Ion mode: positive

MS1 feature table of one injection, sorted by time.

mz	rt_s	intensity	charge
587.937	243	1.9e4	-
966.567	243	1.9e4	3
730.673	243	1.8e4	2
730.921	243	1.6e4	-
588.736	243	1.5e4	-
714.433	243	1.5e4	-
592.337	243	1.4e4	-
580.330	243	1.3e4	-
721.669	243	1.2e4	-
710.164	243	1.1e4	-
488.632	243	7.7e3	-
977.938	243	6.8e4	3
738.715	243	6.7e4	-
590.771	243	6.2e4	-
591.764	243	5.5e4	-
739.951	243	5.3e4	2
979.591	243	4.9e4	3
596.566	243	4.9e4	-
590.972	243	4.8e4	-
590.569	243	4.5e4	-
595.768	243	3.6e4	-
594.773	243	3.4e4	-
583.955	243	3.2e4	-
733.954	243	3.0e4	-
588.136	243	2.9e4	1
597.344	243	2.8e4	-
607.564	243	2.8e4	-
981.573	243	2.8e4	-
734.207	243	2.4e4	-
592.541	243	2.3e4	-
982.883	243	2.1e4	-
596.742	243	2.0e4	-
584.161	243	1.9e4	-
981.911	243	1.9e4	-
597.542	243	1.9e4	-
983.555	243	1.8e4	-
732.171	243	1.7e4	2
732.422	243	1.6e4	2
734.926	243	1.2e4	-
992.607	243	7.2e4	3
749.721	243	7.2e4	-
599.778	243	6.3e4	-
600.565	243	6.2e4	1
740.694	243	5.5e4	-
994.261	243	5.0e4	3
600.365	243	4.7e4	-
600.768	243	4.3e4	-
604.570	243	4.2e4	-
751.451	243	3.9e4	2
596.943	243	3.7e4	1
585.964	243	3.0e4	-
997.896	243	2.9e4	-
506.316	243	2.8e4	-
743.181	243	2.5e4	2
601.344	243	2.4e4	1
745.213	243	2.2e4	-
507.311	243	2.1e4	-
499.637	243	1.9e4	-
741.930	243	1.9e4	-
606.349	243	1.9e4	-
504.305	243	1.7e4	-
741.676	243	1.6e4	-
601.144	243	1.6e4	-
745.458	243	1.5e4	-
742.921	243	1.4e4	2
593.742	243	1.3e4	-
609.945	243	1.3e4	-
751.702	244	5.7e4	-
605.370	244	4.9e4	-
599.375	244	4.7e4	-
609.571	244	4.7e4	-
605.962	244	4.4e4	-
613.376	244	4.3e4	-
603.582	244	4.3e4	-
744.960	244	3.4e4	-
507.143	244	3.3e4	1
606.150	244	3.1e4	-
510.814	244	3.1e4	-
616.156	244	2.9e4	-
616.558	244	2.9e4	-
617.759	244	2.9e4	-
506.149	244	2.7e4	3
625.172	244	2.7e4	-
589.359	244	2.7e4	-
592.965	244	2.6e4	-
996.245	244	2.6e4	-
599.977	244	2.5e4	-
754.439	244	2.5e4	-
503.479	244	2.3e4	-
752.936	244	2.3e4	-
998.231	244	2.3e4	-
605.548	244	2.2e4	-
513.999	244	2.1e4	-
754.688	244	1.8e4	-
752.685	244	1.7e4	-
514.814	244	1.6e4	-
606.745	244	1.4e4	-
762.703	244	6.6e4	-
609.372	244	6.5e4	-
761.967	244	6.4e4	-
608.582	244	6.0e4	-
514.481	244	4.9e4	-
513.654	244	4.8e4	-
612.383	244	4.5e4	-
513.822	244	3.5e4	-
514.315	244	3.5e4	3
511.647	244	3.0e4	-
614.953	244	2.9e4	-
510.648	244	2.9e4	-
765.444	244	2.7e4	-
765.693	244	2.4e4	-
756.221	244	2.3e4	-
763.946	244	2.2e4	-
614.354	244	2.2e4	-
615.354	244	1.6e4	-
512.657	244	1.6e4	-
764.932	244	1.5e4	-
618.753	244	1.4e4	-
617.387	244	7.4e4	-
772.974	244	5.9e4	-
518.154	244	5.8e4	1
618.383	244	5.4e4	-
617.975	244	4.9e4	-
622.185	244	4.5e4	-
766.972	244	4.0e4	2
520.168	244	3.7e4	3
776.198	244	3.3e4	-
776.452	244	3.2e4	-
515.141	244	3.1e4	-
522.476	244	2.9e4	3
618.957	244	2.8e4	-
623.957	244	2.2e4	-
774.948	244	2.1e4	-
763.690	244	1.8e4	2
774.699	244	1.7e4	-
846.947	244	1.6e4	-
771.736	245	7.6e4	-
618.179	245	7.4e4	1
622.983	245	6.7e4	-
521.653	245	6.0e4	3
629.998	245	5.9e4	-
783.983	245	5.8e4	-
520.822	245	5.4e4	3
623.359	245	5.2e4	1
773.465	245	4.3e4	2
526.150	245	4.1e4	-
522.646	245	4.1e4	-
632.363	245	4.0e4	-
623.758	245	3.8e4	-
522.159	245	3.5e4	-
626.562	245	3.5e4	-
517.985	245	3.2e4	-
634.366	245	3.0e4	-
625.559	245	3.0e4	-
635.366	245	3.0e4	-
615.974	245	3.0e4	-
520.007	245	2.9e4	2
521.326	245	2.8e4	-
777.975	245	2.6e4	-
615.556	245	2.1e4	-
517.661	245	1.9e4	-
528.987	245	7.6e4	3
626.983	245	6.8e4	1
525.492	245	6.4e4	-
784.719	245	6.0e4	-
525.324	245	5.9e4	3
527.512	245	5.7e4	2
527.672	245	5.0e4	3
634.593	245	4.9e4	-
626.389	245	4.5e4	-
532.012	245	4.4e4	-
784.968	245	4.4e4	-
529.987	245	4.1e4	-
619.380	245	4.1e4	-
632.563	245	3.8e4	-
632.162	245	3.5e4	1
529.817	245	3.3e4	3
524.504	245	3.2e4	2
520.655	245	3.0e4	-
787.200	245	3.0e4	-
644.170	245	2.4e4	-
632.764	245	2.2e4	-
631.961	245	2.2e4	-
789.236	245	2.0e4	-
536.327	245	7.6e4	3
534.840	245	7.1e4	3
634.998	245	7.0e4	-
532.665	245	6.4e4	3
640.590	245	6.0e4	-
638.801	245	5.6e4	-
532.831	245	5.5e4	-
795.719	245	5.3e4	-
534.677	245	5.0e4	3
533.657	245	5.0e4	-
537.155	245	4.9e4	-
635.990	245	4.7e4	-
643.396	245	4.6e4	-
537.320	245	4.4e4	-
641.369	245	4.4e4	-
640.969	245	4.2e4	-
795.973	245	4.1e4	-
536.829	245	4.1e4	-
639.792	245	4.0e4	-
648.600	245	3.9e4	-
539.166	245	3.2e4	2
643.168	245	3.1e4	-
798.207	245	3.0e4	-
642.971	245	2.8e4	-
651.393	245	2.8e4	-
798.467	245	2.8e4	-
788.984	245	2.7e4	-
531.835	245	2.7e4	2
641.570	245	2.5e4	-
525.156	245	2.4e4	-
636.366	245	2.3e4	-
633.782	245	2.2e4	-
796.959	245	2.0e4	-
637.167	245	1.8e4	-
542.018	246	7.1e4	3
643.803	246	6.8e4	-
543.337	246	6.4e4	-
540.000	246	6.0e4	3
539.516	246	5.8e4	-
536.007	246	5.6e4	-
644.595	246	5.5e4	-
806.729	246	4.9e4	-
644.392	246	4.5e4	-
806.981	246	4.4e4	-
636.991	246	4.3e4	-
649.977	246	4.2e4	-
650.176	246	3.7e4	-
633.587	246	3.4e4	-
538.158	246	3.1e4	-
535.333	246	3.0e4	-
660.583	246	2.7e4	-
652.977	246	2.5e4	-
645.369	246	2.4e4	-
650.375	246	2.3e4	-
545.311	246	2.1e4	-
531.157	246	2.0e4	-
815.002	246	7.6e4	2
546.677	246	7.5e4	-
652.607	246	7.4e4	-
816.252	246	7.3e4	-
544.661	246	7.2e4	1
653.397	246	6.0e4	1
656.410	246	5.4e4	-
546.844	246	5.3e4	-
541.000	246	4.6e4	-
647.607	246	4.5e4	-
657.404	246	4.5e4	-
542.666	246	4.4e4	-
660.783	246	3.6e4	1
817.482	246	3.3e4	-
541.658	246	3.2e4	-
810.996	246	2.8e4	-
809.218	246	2.5e4	2
658.381	246	2.4e4	-
554.185	246	7.4e4	-
827.255	246	7.2e4	2
547.335	246	7.2e4	3
826.013	246	7.1e4	2
661.414	246	6.9e4	-
551.998	246	6.4e4	-
558.843	246	6.4e4	3
552.164	246	6.1e4	2
658.199	246	5.9e4	-
816.999	246	5.8e4	-
549.349	246	5.4e4	2
662.406	246	5.2e4	-
548.165	246	5.2e4	3
560.674	246	4.3e4	-
546.521	246	4.0e4	2
642.190	246	4.0e4	-
658.983	246	3.8e4	-
666.211	246	3.7e4	-
828.998	246	3.7e4	-
658.580	246	3.7e4	-
651.195	246	3.4e4	-
669.588	246	3.3e4	-
669.385	246	2.7e4	-
549.163	246	2.7e4	-
670.588	246	2.5e4	-
662.986	246	2.4e4	-
555.673	247	6.6e4	-
559.338	247	6.2e4	3
667.588	247	6.0e4	-
662.206	247	5.7e4	-
667.002	247	5.4e4	-
555.177	247	5.4e4	-
667.789	247	4.7e4	-
667.387	247	4.6e4	-
675.810	247	4.4e4	-
555.504	247	4.4e4	3
675.018	247	4.4e4	-
828.737	247	4.3e4	-
658.783	247	4.2e4	-
568.178	247	4.1e4	-
547.168	247	3.9e4	-
670.790	247	3.4e4	-
553.848	247	3.0e4	-
661.985	247	2.9e4	-
553.665	247	2.8e4	-
668.992	247	2.6e4	-
671.389	247	2.6e4	-
723.443	247	2.6e4	-
568.013	247	2.5e4	-
833.008	247	2.4e4	-
556.318	247	2.1e4	-
562.013	247	7.6e4	3
561.353	247	7.2e4	-
565.530	247	6.8e4	-
837.018	247	5.8e4	2
838.258	247	5.1e4	2
676.393	247	4.8e4	1
671.008	247	4.7e4	-
679.814	247	4.7e4	1
560.171	247	4.3e4	3
839.747	247	4.3e4	-
679.416	247	3.6e4	-
676.191	247	3.3e4	-
679.595	247	3.3e4	-
556.023	247	3.1e4	-
840.000	247	3.1e4	-
567.326	247	2.6e4	-
570.827	247	2.5e4	-
567.174	247	2.4e4	-
677.793	247	2.3e4	-
568.326	247	2.3e4	-
849.513	247	7.5e4	2
678.821	247	7.5e4	-
569.031	247	7.3e4	1
569.352	247	7.2e4	3
849.764	247	7.0e4	-
570.174	247	6.2e4	3
574.009	247	6.2e4	-
570.347	247	6.0e4	3
568.532	247	5.9e4	-
848.025	247	5.5e4	2
569.174	247	5.5e4	-
582.688	247	5.5e4	-
682.827	247	5.1e4	-
674.022	247	4.4e4	-
688.617	247	4.3e4	-
583.836	247	4.3e4	-
683.821	247	4.1e4	-
685.197	247	4.1e4	-
679.226	247	4.0e4	-
672.215	247	3.9e4	-
577.332	247	3.8e4	-
850.755	247	3.6e4	-
668.606	247	3.6e4	-
692.625	247	3.3e4	-
685.395	247	3.1e4	-
850.503	247	2.7e4	-
684.993	247	2.7e4	-
574.327	247	2.6e4	-
855.519	247	2.5e4	-
687.196	247	2.3e4	-
860.523	248	7.2e4	2
692.819	248	6.7e4	-
583.193	248	6.6e4	-
572.037	248	6.6e4	-
687.827	248	5.9e4	-
687.625	248	5.3e4	-
860.272	248	5.1e4	2
581.347	248	5.0e4	3
691.633	248	4.8e4	-
672.010	248	4.2e4	-
861.759	248	3.3e4	-
688.818	248	3.2e4	-
560.344	248	3.0e4	-
686.397	248	2.6e4	-
677.613	248	2.5e4	-
578.332	248	2.5e4	-
581.835	248	2.3e4	-
871.530	248	7.7e4	2
699.637	248	7.6e4	-
590.866	248	7.6e4	-
871.783	248	6.5e4	-
583.361	248	6.2e4	-
581.515	248	5.8e4	-
696.432	248	5.1e4	-
870.034	248	4.8e4	2
696.632	248	4.6e4	-
702.228	248	4.5e4	-
701.431	248	4.4e4	-
590.194	248	4.2e4	-
584.687	248	3.9e4	3
575.683	248	3.4e4	-
584.835	248	3.3e4	-
702.608	248	3.1e4	-
585.835	248	2.7e4	-
702.410	248	2.2e4	-
695.401	248	2.0e4	-
626.378	248	1.9e4	-
708.444	248	7.3e4	-
710.040	248	7.3e4	-
710.831	248	7.0e4	-
591.046	248	6.9e4	-
